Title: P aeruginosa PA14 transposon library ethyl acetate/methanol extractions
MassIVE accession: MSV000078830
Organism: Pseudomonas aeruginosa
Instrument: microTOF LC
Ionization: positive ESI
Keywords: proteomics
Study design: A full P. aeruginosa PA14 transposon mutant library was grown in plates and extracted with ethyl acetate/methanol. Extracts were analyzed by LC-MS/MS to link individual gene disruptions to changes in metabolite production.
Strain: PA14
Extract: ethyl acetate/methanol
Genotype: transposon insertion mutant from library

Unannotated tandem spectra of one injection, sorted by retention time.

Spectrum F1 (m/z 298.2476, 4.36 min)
mass/charge    rel_int
=============================
144.0555       6
158.0670       7
159.0729       100
160.0787       13
172.0815       84
173.0879       24
174.0621       6
183.0743       14
184.0758       20
198.0986       18
210.0985       7
217.1074       6
226.1311       7
296.2084       25

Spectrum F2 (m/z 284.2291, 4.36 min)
mass/charge    rel_int
=============================
158.0651       31
159.0724       60
160.0786       28
162.0603       12
172.0795       31
174.0603       16
175.0673       47
183.0710       31
184.0807       91
185.0902       31
186.0613       43
188.0757       20
198.0957       100
240.1467       17

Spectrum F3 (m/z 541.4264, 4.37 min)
mass/charge    rel_int
=============================
95.0144        2
98.9815        3
185.0893       4
270.1900       100
271.1934       12
272.2046       61
273.2130       16
278.0722       2
395.2444       3

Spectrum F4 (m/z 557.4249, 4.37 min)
mass/charge    rel_int
=============================
132.0970       5
187.0892       5
270.1901       100
271.2019       19
272.2024       71
273.2074       10
274.1965       5
286.1818       54
287.1923       25
288.1996       76
289.2096       14
290.1587       5
298.2252       5
336.0209       6

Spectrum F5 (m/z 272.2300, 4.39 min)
mass/charge    rel_int
=============================
158.0644       3
159.0725       100
160.0758       16
168.0856       12
172.0806       39
173.0844       10
175.0675       13
184.0804       64
185.0858       35
186.0928       18
187.0958       4
188.0758       4
198.0956       7
270.1905       100

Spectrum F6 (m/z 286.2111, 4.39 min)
mass/charge    rel_int
=============================
146.0621       14
158.0641       26
159.0726       100
160.0777       15
162.0598       33
172.0802       27
175.0671       50
183.0721       17
184.0803       59
185.0853       15
186.0876       15
188.0765       17
198.0965       58
212.1102       14

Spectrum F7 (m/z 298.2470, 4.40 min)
mass/charge    rel_int
=============================
145.0594       13
158.0625       16
159.0736       100
160.0735       10
172.0817       78
173.0856       36
184.0796       12
185.0888       9
186.0921       14
198.0958       9
210.0962       8
211.1196       8
212.1074       8
296.2067       42

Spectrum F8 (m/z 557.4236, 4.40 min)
mass/charge    rel_int
=============================
162.0587       7
191.2093       4
223.1123       5
270.1903       100
271.1925       19
272.2039       100
273.2008       10
274.1744       5
284.2022       8
285.2105       7
286.1851       77
287.1848       15
288.1953       42
289.2040       6

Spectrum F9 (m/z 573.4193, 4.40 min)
mass/charge    rel_int
=============================
158.0670       6
159.0721       9
162.0614       11
198.0916       5
208.2399       5
244.1915       6
272.1980       8
281.3129       7
284.2048       11
286.1837       100
287.1853       34
288.2015       63
289.2020       11
299.2249       11

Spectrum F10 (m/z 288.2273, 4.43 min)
mass/charge    rel_int
=============================
146.0643       14
158.0640       20
159.0719       100
160.0761       12
162.0589       32
172.0791       27
175.0672       49
176.0706       24
183.0732       11
184.0797       20
186.0893       33
188.0752       18
198.0964       26
286.1844       82

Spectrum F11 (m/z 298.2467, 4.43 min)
mass/charge    rel_int
=============================
159.0715       96
160.0778       30
172.0815       100
173.0873       12
184.0797       17
186.0957       8
188.0730       9
198.1000       9
199.1018       10
200.1098       7
210.0913       8
225.1159       8
228.1386       8
296.2023       35

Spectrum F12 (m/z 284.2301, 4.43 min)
mass/charge    rel_int
=============================
146.0625       12
159.0725       100
160.0780       30
162.0601       17
172.0783       44
174.0603       16
175.0667       34
183.0716       16
184.0785       64
185.0891       18
186.0655       46
188.0764       15
198.0963       49
240.1455       14

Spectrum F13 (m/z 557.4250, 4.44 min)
mass/charge    rel_int
=============================
159.0723       6
160.0766       4
185.0817       7
270.1898       100
271.1920       11
272.2033       41
273.2086       8
284.2031       19
285.2126       7
286.1870       5
287.1920       4
288.1996       34
289.2013       5
292.1705       8

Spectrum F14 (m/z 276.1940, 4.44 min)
mass/charge    rel_int
=============================
146.0608       6
147.0668       3
159.0720       19
160.0751       44
161.0768       12
172.0760       17
173.0855       19
174.0862       6
175.0667       54
176.0676       12
188.0733       15
202.0944       3
273.2085       98
274.1970       100

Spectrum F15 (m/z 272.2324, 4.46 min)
mass/charge    rel_int
=============================
130.0694       3
145.0573       2
158.0639       3
159.0730       100
160.0772       17
168.0843       5
172.0812       65
173.0856       12
184.0806       36
185.0868       23
186.0935       12
187.0973       2
198.0960       2
270.1909       46

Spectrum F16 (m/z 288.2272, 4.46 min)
mass/charge    rel_int
=============================
146.0652       14
147.0710       13
158.0641       12
159.0723       100
160.0741       20
162.0576       25
172.0800       23
174.0573       6
175.0671       97
176.0712       17
186.0886       36
188.0763       36
189.0808       6
286.1902       39

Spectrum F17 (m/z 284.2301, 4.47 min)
mass/charge    rel_int
=============================
146.0647       64
159.0695       46
160.0772       36
172.0828       60
173.0803       16
174.0571       28
175.0673       100
184.0772       41
185.0850       18
186.0621       90
198.1003       49
200.0774       25
201.0846       17
202.0926       18

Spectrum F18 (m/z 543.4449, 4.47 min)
mass/charge    rel_int
=============================
270.1902       24
271.1937       7
272.2065       100
273.2092       14
274.2082       2

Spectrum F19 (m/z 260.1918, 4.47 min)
mass/charge    rel_int
=============================
121.0699       6
130.0680       8
146.0642       12
147.0774       20
172.0791       6
174.0629       6
175.0669       100
176.0737       11
186.0575       22
187.0626       14
188.0730       30
189.0906       7
190.0824       13
258.1418       11

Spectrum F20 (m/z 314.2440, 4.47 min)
mass/charge    rel_int
=============================
158.0723       24
159.0697       100
160.0755       50
162.0585       46
172.0842       56
173.0835       27
175.0673       38
184.0859       25
188.0792       45
198.0954       46
200.1037       21
210.0957       27
216.1059       22
312.2079       24

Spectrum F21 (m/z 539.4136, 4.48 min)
mass/charge    rel_int
=============================
159.0699       4
185.0802       6
225.0775       3
251.8905       3
270.1887       97
271.1996       9
272.2054       100
273.2057       14
278.2842       5
280.8634       4
296.1935       7
314.1864       4
340.1926       3
497.0894       4

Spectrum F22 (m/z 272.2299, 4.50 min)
mass/charge    rel_int
=============================
146.0664       2
158.0619       2
159.0727       100
160.0775       14
168.0848       10
169.0894       3
172.0807       55
173.0862       12
175.0672       8
184.0804       41
185.0869       24
186.0923       11
198.0982       4
270.1906       61

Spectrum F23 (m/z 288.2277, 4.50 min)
mass/charge    rel_int
=============================
146.0639       6
147.0721       7
158.0655       13
159.0726       100
160.0750       14
162.0588       28
172.0802       21
173.0869       8
175.0670       60
176.0729       10
186.0919       31
188.0733       16
270.1885       9
286.1890       21

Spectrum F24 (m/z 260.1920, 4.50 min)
mass/charge    rel_int
=============================
79.0425        6
130.0683       10
146.0658       14
147.0716       13
159.0656       6
162.0668       6
174.0549       6
175.0663       100
176.0702       29
186.0579       14
187.0630       7
188.0777       25
189.0832       15
258.1519       14

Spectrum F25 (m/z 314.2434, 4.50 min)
mass/charge    rel_int
=============================
158.0657       48
159.0727       100
162.0596       29
172.0801       56
175.0687       38
184.0801       89
185.0860       50
188.0745       57
189.0753       29
198.0948       36
200.1086       39
210.0929       30
212.1130       41
227.1034       21

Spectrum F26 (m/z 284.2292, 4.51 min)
mass/charge    rel_int
=============================
146.0625       21
147.0705       31
159.0707       19
162.0619       15
172.0755       16
175.0659       67
176.0747       14
184.0744       22
185.0872       13
186.0583       100
188.0710       25
189.0823       15
198.0940       15
202.0890       21

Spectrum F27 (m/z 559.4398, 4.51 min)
mass/charge    rel_int
=============================
180.1794       6
181.9548       8
233.1144       5
256.1682       6
270.1900       75
271.1932       22
272.2065       100
273.2072       44
286.1909       9
288.2007       81
289.2080       21
290.1913       5
298.2184       10
300.2118       6

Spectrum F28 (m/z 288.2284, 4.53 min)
mass/charge    rel_int
=============================
144.0488       6
147.0721       6
158.0655       10
159.0731       100
160.0757       16
162.0597       26
172.0811       25
175.0674       46
176.0722       11
186.0933       35
188.0765       13
214.1251       5
270.1892       6
286.1878       19

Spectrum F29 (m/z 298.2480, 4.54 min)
mass/charge    rel_int
=============================
145.0582       4
159.0719       100
160.0772       16
172.0803       83
173.0874       23
174.0883       3
183.0704       4
184.0830       8
186.0935       8
198.0946       5
199.1007       4
210.0982       3
211.1031       5
296.2048       16

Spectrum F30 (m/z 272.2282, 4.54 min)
mass/charge    rel_int
=============================
146.0630       7
159.0725       100
160.0775       12
168.0876       11
172.0794       58
173.0851       15
175.0684       34
184.0802       55
185.0860       46
186.0662       31
187.0614       6
188.0748       14
198.0943       8
270.1893       74

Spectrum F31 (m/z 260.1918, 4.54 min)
mass/charge    rel_int
=============================
146.0594       19
147.0711       20
148.0768       9
159.0705       8
162.0639       5
175.0681       100
176.0702       43
186.0603       16
187.0721       8
188.0696       24
198.0926       6
204.1034       5
242.1642       8
258.1598       17

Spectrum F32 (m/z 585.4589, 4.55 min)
mass/charge    rel_int
=============================
160.0690       3
173.0894       3
223.0461       4
239.0793       3
270.1936       3
272.2006       4
288.2002       47
289.2017       15
290.2026       4
296.2029       13
298.2225       100
299.2239       25
300.2052       6
312.2023       3

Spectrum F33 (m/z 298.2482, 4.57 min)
mass/charge    rel_int
=============================
145.0578       5
158.0648       4
159.0723       100
160.0773       21
172.0804       63
173.0847       24
184.0810       10
185.0870       4
186.0936       8
198.0953       5
199.1012       3
210.0964       6
212.1088       3
296.2059       16

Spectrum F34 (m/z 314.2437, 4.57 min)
mass/charge    rel_int
=============================
158.0653       31
159.0719       100
160.0737       12
172.0800       26
174.0579       16
175.0666       27
176.0755       12
184.0799       25
185.0878       18
186.0948       21
188.0782       13
196.0815       15
198.0950       16
296.2050       19

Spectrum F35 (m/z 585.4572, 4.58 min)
mass/charge    rel_int
=============================
160.0849       6
200.1070       4
213.1343       4
222.0189       4
286.2201       11
287.2346       6
288.2095       14
289.1933       10
296.2031       21
298.2223       100
298.3426       4
299.2275       29
300.1948       5
373.1451       7

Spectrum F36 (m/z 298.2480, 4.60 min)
mass/charge    rel_int
=============================
130.0758       4
158.0685       4
159.0724       100
160.0783       13
172.0805       89
173.0866       17
183.0702       5
184.0816       8
185.0863       7
186.0937       8
198.0953       14
199.0999       6
210.0958       10
296.2019       19

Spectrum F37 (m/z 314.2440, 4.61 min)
mass/charge    rel_int
=============================
158.0629       24
159.0715       100
160.0780       20
162.0602       20
172.0792       69
174.0614       14
175.0686       36
176.0767       14
183.0729       16
184.0821       18
186.0938       17
188.0751       18
198.0946       20
216.1087       13

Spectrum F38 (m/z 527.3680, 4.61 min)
mass/charge    rel_int
=============================
85.0340        21
169.0515       17
172.1181       15
187.0634       22
211.1290       50
281.1211       12
322.9707       13
335.1458       14
357.1837       100
358.2629       17
365.1364       16
381.2656       86
382.2637       57
433.2605       21

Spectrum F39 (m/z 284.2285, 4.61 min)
mass/charge    rel_int
=============================
146.0643       7
147.0667       10
159.0720       21
160.0764       9
172.0799       18
174.0569       15
175.0681       76
184.0811       21
186.0598       100
187.0627       7
188.0745       38
189.0827       7
200.0753       7
202.0882       12

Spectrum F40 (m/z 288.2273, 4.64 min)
mass/charge    rel_int
=============================
146.0643       12
147.0713       15
159.0720       6
172.0789       5
174.0631       3
175.0682       100
176.0719       12
186.0608       34
187.0642       9
188.0756       34
189.0820       9
200.0786       5
202.0894       6
286.1892       57

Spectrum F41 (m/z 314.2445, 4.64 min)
mass/charge    rel_int
=============================
146.0614       11
158.0657       30
159.0697       100
160.0778       21
162.0629       20
172.0819       62
174.0626       15
175.0663       33
176.0761       11
184.0800       35
188.0756       16
198.0951       17
202.0894       13
296.2095       22

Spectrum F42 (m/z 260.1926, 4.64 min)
mass/charge    rel_int
=============================
133.0515       11
146.0653       22
147.0698       10
148.0770       16
170.0672       13
175.0683       100
176.0701       35
177.0789       11
184.0766       11
186.0658       22
188.0777       43
189.0828       12
200.0851       11
258.1568       29

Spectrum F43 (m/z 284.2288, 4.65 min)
mass/charge    rel_int
=============================
146.0653       16
159.0734       16
172.0830       7
174.0629       16
175.0682       33
184.0813       12
185.0856       7
186.0605       100
187.0666       9
188.0778       15
198.1000       10
200.0759       9
201.0829       8
202.0959       12

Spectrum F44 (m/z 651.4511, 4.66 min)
mass/charge    rel_int
=============================
85.0341        10
97.0703        8
125.1368       5
129.0964       6
135.1219       10
153.0480       9
153.1311       100
157.0513       10
171.0682       12
171.1413       85
189.1530       6
239.0946       10
275.1252       12
299.3629       7

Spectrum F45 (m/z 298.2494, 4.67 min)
mass/charge    rel_int
=============================
158.0653       7
159.0727       100
160.0766       22
172.0810       92
173.0854       25
183.0705       5
184.0802       8
185.0867       4
186.0951       9
198.0964       11
199.1035       5
210.0965       6
212.1119       4
296.2059       30

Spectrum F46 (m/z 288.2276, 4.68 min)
mass/charge    rel_int
=============================
146.0646       17
147.0720       13
159.0730       5
162.0603       3
174.0594       4
175.0671       100
176.0726       16
186.0596       35
187.0614       6
188.0749       33
189.0807       6
200.0761       4
202.0897       6
286.1890       47

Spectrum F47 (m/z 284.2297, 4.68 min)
mass/charge    rel_int
=============================
146.0644       11
159.0746       10
168.0881       6
172.0808       7
174.0610       9
175.0665       39
184.0795       16
185.0834       11
186.0596       100
187.0603       6
188.0734       22
189.0836       6
201.0806       7
202.0937       7

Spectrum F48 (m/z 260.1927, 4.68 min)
mass/charge    rel_int
=============================
77.0437        18
130.0755       17
143.0778       20
146.0648       49
147.0699       40
159.0746       21
161.0540       15
175.0663       100
176.0704       34
186.0551       27
187.0912       19
188.0763       23
200.0798       16
258.1544       22

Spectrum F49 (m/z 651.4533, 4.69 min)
mass/charge    rel_int
=============================
111.1240       10
129.0597       7
135.1234       23
153.0586       10
153.1307       100
154.1362       11
157.0508       12
171.0670       7
171.1417       93
189.1530       29
239.0927       9
275.1107       9
286.8996       7
293.1194       7

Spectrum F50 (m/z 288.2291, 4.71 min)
mass/charge    rel_int
=============================
146.0642       12
147.0721       14
159.0718       2
174.0600       2
175.0682       100
176.0716       17
186.0594       16
187.0631       3
188.0749       34
189.0804       6
202.0893       4
286.1886       20

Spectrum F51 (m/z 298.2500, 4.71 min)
mass/charge    rel_int
=============================
145.0553       4
158.0642       6
159.0727       100
160.0772       16
172.0806       92
173.0846       27
184.0812       8
185.0869       5
186.0944       11
198.0938       8
199.1016       5
200.1089       4
210.0971       5
296.2044       14

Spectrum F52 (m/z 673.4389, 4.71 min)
mass/charge    rel_int
=============================
169.0455       11
196.0250       13
211.1323       23
253.1163       12
288.1909       11
315.1125       93
316.1103       17
333.1064       12
357.1927       11
381.2671       100
382.2773       33
503.2454       62
504.2434       20
527.3222       40

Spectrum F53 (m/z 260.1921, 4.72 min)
mass/charge    rel_int
=============================
131.0805       9
147.0775       10
148.0764       9
159.0790       14
172.0923       8
174.0524       7
175.0662       100
176.0722       19
177.0612       10
186.0600       35
188.0737       12
189.0808       7
203.0932       8
258.1601       10

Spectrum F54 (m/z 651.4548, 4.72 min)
mass/charge    rel_int
=============================
95.0888        7
111.0470       6
129.0617       6
135.1224       13
147.0672       5
153.0535       4
153.1323       90
154.1327       6
171.1421       100
179.1538       6
189.1481       5
239.0999       12
275.1148       8
550.0945       4

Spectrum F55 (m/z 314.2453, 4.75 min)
mass/charge    rel_int
=============================
146.0619       13
158.0649       24
159.0713       100
160.0769       19
162.0596       15
172.0808       60
174.0584       14
175.0668       40
176.0721       14
184.0799       20
188.0756       23
198.0945       17
216.1065       13
296.2048       18

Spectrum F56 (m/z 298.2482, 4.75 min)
mass/charge    rel_int
=============================
159.0725       100
160.0768       16
172.0788       99
173.0837       39
175.0647       26
183.0709       15
184.0789       50
185.0847       18
186.0912       13
196.0788       12
197.0815       16
198.0942       18
210.0968       24
296.2061       67

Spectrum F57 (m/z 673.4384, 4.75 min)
mass/charge    rel_int
=============================
169.0510       15
211.1404       17
255.1281       10
257.0662       17
286.1870       10
315.1093       79
316.1128       16
319.1491       10
333.1144       11
362.0598       11
381.2582       100
382.2704       17
503.2516       44
527.3232       33

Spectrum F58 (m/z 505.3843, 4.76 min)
mass/charge    rel_int
=============================
83.0877        6
107.0930       5
111.1208       13
135.1208       37
145.1128       6
153.1316       100
154.1326       14
159.0780       6
171.1407       33
172.1424       6
174.0461       7
182.0748       5
189.1520       7
197.0704       5

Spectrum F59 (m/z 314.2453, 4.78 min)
mass/charge    rel_int
=============================
146.0609       15
158.0647       26
159.0722       100
160.0770       27
162.0608       18
172.0800       57
174.0594       15
175.0671       41
176.0733       18
183.0726       13
184.0802       16
186.0940       14
188.0753       29
198.0950       20

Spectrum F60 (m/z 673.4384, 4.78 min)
mass/charge    rel_int
=============================
187.0541       11
211.1358       19
315.1102       85
316.1132       12
317.1177       10
333.1172       16
357.1978       16
381.2666       100
382.2596       27
392.1580       11
503.2472       31
504.2530       12
527.3204       32
528.3285       10

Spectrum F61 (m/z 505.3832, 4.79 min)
mass/charge    rel_int
=============================
71.0556        9
81.0726        7
95.0889        7
97.0676        11
129.1272       8
135.1224       31
137.1329       8
152.9639       8
153.1314       100
154.1373       14
171.1405       96
172.1426       8
360.7636       8
434.1907       11

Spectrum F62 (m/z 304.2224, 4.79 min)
mass/charge    rel_int
=============================
147.0698       10
159.0726       19
160.0747       10
173.0831       9
175.0670       35
185.0804       8
188.0706       12
202.0901       15
214.0886       7
271.1324       8
286.1836       7
301.2383       14
301.8593       7
302.2166       100

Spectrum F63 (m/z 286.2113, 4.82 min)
mass/charge    rel_int
=============================
130.0666       2
146.0642       10
147.0706       7
174.0589       7
175.0674       53
176.0727       6
184.0799       3
186.0605       100
187.0628       9
188.0747       19
189.0816       3
200.0754       6
201.0798       6
202.0900       8

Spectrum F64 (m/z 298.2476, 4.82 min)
mass/charge    rel_int
=============================
159.0733       100
160.0732       13
162.0670       10
168.0875       15
172.0810       72
173.0877       17
184.0813       72
185.0876       69
186.0875       11
196.0888       9
200.1113       8
212.1065       10
268.0769       7
296.2096       18

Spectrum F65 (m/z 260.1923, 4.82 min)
mass/charge    rel_int
=============================
144.0480       14
146.0593       24
147.0783       47
148.0225       15
159.0705       14
161.0462       20
175.0685       100
176.0692       42
186.0603       88
188.0764       40
189.0749       32
200.0985       17
201.0641       18
215.1866       17

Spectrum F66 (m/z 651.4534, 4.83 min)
mass/charge    rel_int
=============================
85.0302        5
95.0891        7
111.1196       7
135.1224       24
147.0702       7
153.1321       100
154.1313       6
157.0511       5
171.0667       9
171.1428       64
172.1463       7
239.0941       11
257.1124       6
275.1243       9

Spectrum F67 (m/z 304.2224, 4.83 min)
mass/charge    rel_int
=============================
146.0629       6
147.0749       11
159.0734       17
160.0742       15
172.0796       6
175.0686       36
176.0707       13
188.0759       11
193.1093       6
202.0867       9
230.1268       6
300.2453       7
301.2386       29
302.2199       100

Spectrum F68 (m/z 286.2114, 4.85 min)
mass/charge    rel_int
=============================
146.0650       11
147.0715       6
174.0607       5
175.0679       36
176.0723       5
186.0601       100
187.0644       12
188.0746       17
189.0811       4
200.0762       6
201.0816       5
202.0906       6

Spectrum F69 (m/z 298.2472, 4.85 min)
mass/charge    rel_int
=============================
130.0685       6
159.0721       94
160.0728       9
168.0856       20
172.0800       66
173.0808       13
183.0716       7
184.0799       100
185.0870       45
186.0930       21
198.0977       9
199.1025       8
210.0916       10
296.1994       19

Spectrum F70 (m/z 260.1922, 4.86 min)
mass/charge    rel_int
=============================
131.0736       9
146.0668       7
149.0792       9
156.0861       9
158.0673       8
175.0660       100
176.0721       17
186.0448       8
188.0812       11
189.0827       17
244.1323       9
245.1093       9
256.1381       8
258.1610       27

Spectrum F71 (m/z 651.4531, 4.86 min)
mass/charge    rel_int
=============================
97.0658        3
111.1201       5
135.1214       25
147.0699       5
153.0591       6
153.1323       100
154.1360       12
171.0709       4
171.1426       86
172.1477       7
189.1513       13
239.0962       10
257.1044       3
275.1201       6

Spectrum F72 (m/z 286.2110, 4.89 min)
mass/charge    rel_int
=============================
146.0636       7
147.0707       11
174.0603       6
175.0669       50
176.0704       8
186.0591       100
187.0649       8
188.0732       23
189.0798       4
200.0747       12
201.0851       4
202.0882       9
214.0928       2

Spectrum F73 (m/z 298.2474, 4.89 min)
mass/charge    rel_int
=============================
145.0597       6
158.0641       10
159.0731       91
160.0749       6
168.0834       6
172.0798       54
173.0867       17
184.0806       100
185.0873       52
186.0930       19
196.0783       7
198.0966       7
210.0975       10
296.2096       10

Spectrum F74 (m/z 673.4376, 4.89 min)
mass/charge    rel_int
=============================
169.0514       16
185.0132       5
189.0126       6
211.1365       30
315.1110       93
316.1135       11
317.1323       9
333.1279       5
381.2630       100
382.2688       21
503.2513       25
504.2565       10
527.3212       33
528.3392       14

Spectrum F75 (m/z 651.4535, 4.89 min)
mass/charge    rel_int
=============================
111.0491       7
111.1218       7
129.0616       4
135.1205       21
147.0711       7
153.0611       6
153.1324       100
154.1369       10
171.1436       75
172.1417       5
189.1505       9
239.0997       8
275.1281       4
293.1276       7

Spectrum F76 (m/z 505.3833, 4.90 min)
mass/charge    rel_int
=============================
93.0718        13
95.0903        7
97.0697        5
100.0818       7
111.1171       14
135.1236       29
153.1333       100
154.1335       26
159.0948       6
171.1414       76
172.1432       9
190.0305       5
211.1016       6
325.2660       5

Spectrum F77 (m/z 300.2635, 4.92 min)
mass/charge    rel_int
=============================
130.0687       3
158.0638       4
159.0727       55
160.0764       9
168.0840       5
172.0807       29
173.0858       10
184.0798       40
185.0855       18
186.0940       9
187.0966       3
198.0945       6
200.1081       3
298.2220       100

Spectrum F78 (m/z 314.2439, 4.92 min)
mass/charge    rel_int
=============================
146.0635       27
147.0710       22
159.0726       49
172.0820       17
174.0600       18
175.0685       100
176.0729       15
184.0794       21
186.0606       15
188.0754       58
189.0818       19
198.0967       21
202.0899       17
312.2349       50

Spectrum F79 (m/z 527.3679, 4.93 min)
mass/charge    rel_int
=============================
129.0599       6
171.1492       6
185.0114       6
187.0679       11
188.0671       7
211.1331       61
229.1414       7
242.1441       6
300.0795       6
329.1280       6
357.1953       46
381.2661       100
382.2694       33
383.2645       7

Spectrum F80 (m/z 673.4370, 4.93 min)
mass/charge    rel_int
=============================
183.1003       12
208.0378       15
211.1316       30
229.0739       14
258.1411       12
301.1626       11
315.1091       76
357.1980       15
381.2638       100
382.2691       32
503.2486       44
506.2603       12
527.3224       35
547.0950       15

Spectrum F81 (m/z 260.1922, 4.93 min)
mass/charge    rel_int
=============================
146.0646       56
147.0755       36
159.0706       10
162.0913       11
163.0665       13
172.0760       11
175.0640       100
176.0648       32
178.0638       11
186.0547       66
188.0644       11
189.0856       12
190.0917       11
258.1411       31

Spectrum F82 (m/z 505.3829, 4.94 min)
mass/charge    rel_int
=============================
69.0765        7
84.0552        5
85.0363        4
97.0729        5
107.0922       7
109.1079       6
111.1190       5
129.1283       4
135.1205       24
153.1317       100
154.1363       18
171.1433       33
172.1415       6
277.1803       3

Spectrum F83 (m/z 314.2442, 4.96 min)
mass/charge    rel_int
=============================
146.0625       24
158.0672       6
159.0725       60
160.0753       8
172.0791       27
174.0583       23
175.0663       100
176.0712       18
184.0779       14
188.0752       53
189.0805       17
198.0940       14
202.0933       9
312.2338       68

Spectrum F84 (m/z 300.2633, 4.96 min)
mass/charge    rel_int
=============================
159.0717       30
160.0757       10
168.0856       9
172.0802       22
173.0840       8
184.0801       32
185.0866       18
186.0926       11
187.0928       2
198.0950       5
298.2209       100

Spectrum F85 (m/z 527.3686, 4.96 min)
mass/charge    rel_int
=============================
71.0556        8
187.0690       11
188.0666       15
211.1360       96
212.1359       10
214.0468       11
215.1299       8
245.1084       11
320.1692       12
357.1909       100
358.1940       29
381.2657       87
382.2674       43
499.6691       8

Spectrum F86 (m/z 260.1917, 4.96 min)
mass/charge    rel_int
=============================
146.0692       19
147.0765       29
158.0587       13
159.0620       14
161.0538       10
175.0672       100
176.0664       8
177.0612       12
186.0600       42
188.0773       22
189.0820       9
230.1165       7
241.1428       7

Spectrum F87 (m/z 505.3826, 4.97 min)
mass/charge    rel_int
=============================
79.0594        6
81.0758        4
93.0734        10
95.0888        4
97.0717        5
111.1178       8
135.1208       39
136.1232       5
143.1082       5
153.1317       100
154.1320       11
171.1404       61
172.1447       11
484.3104       4

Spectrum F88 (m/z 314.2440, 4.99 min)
mass/charge    rel_int
=============================
146.0629       31
159.0716       100
162.0597       20
172.0797       30
173.0858       12
174.0615       31
175.0661       97
176.0725       15
184.0789       22
186.0694       16
188.0736       50
189.0790       17
198.0961       19
312.2355       75

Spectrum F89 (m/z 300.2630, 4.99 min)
mass/charge    rel_int
=============================
159.0721       33
160.0776       4
168.0836       4
172.0803       18
173.0878       6
184.0792       37
185.0856       21
186.0935       10
198.0955       3
298.2218       100

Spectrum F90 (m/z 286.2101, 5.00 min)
mass/charge    rel_int
=============================
146.0641       10
147.0734       9
172.0801       8
174.0569       15
175.0663       80
176.0713       13
186.0589       100
187.0648       23
188.0748       25
189.0843       10
200.0800       7
201.0772       9
202.0900       15
203.0909       5

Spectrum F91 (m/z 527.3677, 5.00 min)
mass/charge    rel_int
=============================
122.1030       7
169.0526       15
187.0703       7
211.1334       95
212.1412       6
219.0212       6
223.8741       6
249.0357       6
305.1236       12
357.1897       81
358.1929       27
381.2658       100
382.2657       16
383.2751       7
